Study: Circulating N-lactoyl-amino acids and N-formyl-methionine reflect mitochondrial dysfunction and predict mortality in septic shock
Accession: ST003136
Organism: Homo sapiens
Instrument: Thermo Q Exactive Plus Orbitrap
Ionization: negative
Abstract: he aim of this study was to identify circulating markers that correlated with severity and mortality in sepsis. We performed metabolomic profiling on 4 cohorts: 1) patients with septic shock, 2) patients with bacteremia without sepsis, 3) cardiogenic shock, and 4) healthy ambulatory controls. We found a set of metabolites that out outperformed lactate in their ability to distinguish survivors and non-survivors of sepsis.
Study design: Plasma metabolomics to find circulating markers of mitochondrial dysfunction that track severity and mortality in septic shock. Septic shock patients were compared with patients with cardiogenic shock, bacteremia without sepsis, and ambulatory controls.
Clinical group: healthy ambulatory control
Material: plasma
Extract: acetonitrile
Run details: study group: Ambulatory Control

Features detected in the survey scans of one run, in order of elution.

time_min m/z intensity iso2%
2.19 604.282 1.2e5 -
2.19 602.286 1.1e5 -
2.19 78.917 9.1e4 -
2.19 566.366 8.9e4 -
2.19 78.942 8.1e4 -
2.19 601.252 7.2e4 -
2.19 411.056 6.4e4 -
2.19 78.896 5.9e4 -
2.19 179.930 5.6e4 -
2.19 413.054 5.3e4 -
2.19 861.550 5.2e4 -
2.19 303.681 5.0e4 -
2.19 182.840 4.8e4 -
2.19 833.519 3.5e4 -
2.19 243.766 3.4e4 -
2.19 606.375 3.4e4 -
2.19 578.257 3.3e4 -
2.21 230.978 1.7e5 -
2.21 179.844 1.7e5 -
2.21 232.975 1.7e5 -
2.21 504.309 1.1e5 -
2.21 176.850 9.4e4 -
2.21 289.039 9.3e4 -
2.21 628.362 6.9e4 -
2.21 624.248 5.5e4 -
2.21 257.078 5.2e4 -
2.21 464.315 3.5e4 -
2.23 211.073 6.9e5 -
2.23 583.382 6.7e5 -
2.23 585.331 1.8e5 -
2.23 530.184 5.0e4 -
2.23 587.347 4.9e4 -
2.23 192.944 4.4e4 -
2.23 190.946 4.3e4 -
2.23 140.986 3.4e4 -
2.25 254.623 2.6e5 -
2.25 106.041 1.8e5 -
2.25 133.066 1.0e5 -
2.25 222.765 8.2e4 -
2.25 134.036 8.0e4 -
2.25 120.057 6.3e4 -
2.25 197.057 6.2e4 -
2.25 194.997 5.8e4 -
2.25 117.071 4.2e4 -
2.25 194.057 4.1e4 -
2.25 113.061 4.0e4 -
2.25 108.020 3.2e4 -
2.25 107.025 3.1e4 -
2.27 111.020 3.6e5 -
2.27 246.966 1.8e5 -
2.27 244.968 1.6e5 -
2.27 115.015 1.1e5 -
2.29 565.363 3.8e5 -
2.29 563.347 3.1e5 -
2.29 449.255 2.9e5 -
2.29 605.367 9.4e4 -
2.29 319.005 6.9e4 -
2.29 321.003 5.8e4 -
2.29 505.313 4.8e4 -
2.29 78.959 4.1e4 -
2.29 242.985 4.1e4 -
2.31 134.895 4.6e5 -
2.31 568.362 1.9e5 -
2.31 136.892 1.6e5 -
2.31 600.331 1.2e5 -
2.31 221.118 1.0e5 -
2.31 255.125 8.0e4 -
2.31 540.365 6.5e4 -
2.31 135.895 5.2e4 -
2.31 139.051 4.5e4 -
2.31 351.121 4.2e4 -
2.31 620.357 3.2e4 -
2.33 561.331 7.0e5 -
2.33 167.083 5.1e5 -
2.33 156.991 2.8e5 -
2.33 526.294 1.2e5 -
2.33 409.236 1.2e5 -
2.33 502.295 1.2e5 -
2.33 106.044 1.1e5 -
2.33 553.335 9.7e4 -
2.33 596.358 9.5e4 -
2.33 105.038 8.3e4 -
2.33 564.331 7.0e4 -
2.33 436.284 6.9e4 -
2.33 140.072 5.2e4 -
2.33 435.252 4.2e4 -
2.33 125.061 3.1e4 -
2.35 540.331 3.8e5 8
2.35 124.040 2.8e5 -
2.35 580.325 2.1e5 -
2.35 223.134 1.1e5 -
2.35 233.067 1.0e5 -
2.35 576.331 9.7e4 -
2.35 636.350 7.2e4 -
2.35 195.139 5.9e4 -
2.35 239.079 5.1e4 -
2.35 143.046 5.0e4 -
2.35 174.044 4.8e4 -
2.35 198.114 4.6e4 -
2.35 433.236 4.4e4 -
2.35 528.310 4.2e4 -
2.35 165.019 3.7e4 -
2.35 551.347 3.2e4 -
2.35 554.777 3.1e4 -
2.35 162.056 3.0e4 -
2.37 194.046 9.1e4 -
2.37 554.302 9.1e4 -
2.37 199.109 6.2e4 -
2.37 233.155 3.9e4 -
2.39 85.030 7.4e5 -
2.39 524.279 7.2e5 -
2.39 480.310 7.0e5 5
2.39 478.295 3.6e5 -
2.39 552.331 3.5e5 -
2.39 181.051 1.5e5 -
2.39 173.046 1.5e5 -
2.39 530.302 1.4e5 36
2.39 554.382 7.3e4 -
2.39 535.315 5.6e4 -
2.39 509.300 4.8e4 -
2.39 669.389 4.5e4 -
2.39 566.384 4.0e4 -
2.39 152.012 3.9e4 -
2.39 139.022 3.4e4 -
2.39 465.199 3.2e4 -
2.39 213.113 3.1e4 -
2.41 130.066 6.4e5 -
2.41 275.056 5.1e4 -
2.41 491.240 3.5e4 -
2.41 327.095 3.3e4 -
2.41 135.097 3.0e4 -
2.45 278.993 4.9e4 -
2.47 113.024 3.3e5 -
2.47 526.315 2.8e5 -
2.47 260.064 1.6e5 -
2.49 276.994 4.6e4 -
2.49 233.045 4.1e4 -
2.51 224.057 2.9e5 -
2.51 263.044 1.8e5 -
2.51 498.263 9.1e4 -
2.51 265.041 6.1e4 -
2.51 153.019 5.8e4 -
2.53 145.051 2.7e5 -
2.53 169.123 1.7e5 -
2.53 273.044 1.3e5 -
2.53 127.040 1.2e5 -
2.53 203.129 9.5e4 -
2.53 159.066 9.5e4 -
2.53 527.319 8.1e4 -
2.53 85.066 7.1e4 -
2.53 173.987 5.8e4 -
2.53 175.098 4.8e4 -
2.53 169.051 4.7e4 -
2.53 512.269 4.3e4 -
2.53 182.989 4.2e4 -
2.53 158.028 3.7e4 -
2.53 196.062 3.7e4 -
2.55 452.279 6.0e5 -
2.55 255.631 4.4e5 -
2.55 213.086 2.6e5 -
2.55 236.093 2.2e5 -
2.55 227.068 1.8e5 -
2.55 119.050 1.7e5 -
2.55 265.108 1.6e5 -
2.55 199.098 1.6e5 -
2.55 141.019 1.3e5 -
2.55 106.059 1.0e5 -
2.55 230.103 9.6e4 -
2.55 172.098 9.4e4 -
2.55 116.044 8.4e4 -
2.55 469.227 7.9e4 -
2.55 97.030 7.4e4 -
2.55 153.056 6.8e4 -
2.55 195.115 6.6e4 -
2.55 199.007 6.6e4 -
2.55 128.072 6.4e4 -
2.55 163.040 6.4e4 -
2.55 277.156 6.4e4 -
2.55 287.089 5.6e4 -
2.55 163.018 5.3e4 -
2.55 144.997 4.8e4 -
2.55 197.082 4.6e4 -
2.55 156.955 4.4e4 -
2.55 187.024 4.1e4 -
2.55 166.039 4.0e4 -
2.55 283.119 3.8e4 -
2.55 164.002 3.7e4 -
2.55 297.171 3.4e4 -
2.55 427.180 3.3e4 -
2.55 319.192 3.3e4 -
2.55 163.044 3.3e4 -
2.55 202.055 3.1e4 -
2.57 206.082 3.4e5 -
2.57 195.066 1.9e5 -
2.57 176.984 1.9e5 -
2.57 117.929 1.8e5 -
2.57 170.082 1.4e5 -
2.57 95.981 1.3e5 -
2.57 208.062 1.3e5 -
2.57 121.066 1.3e5 -
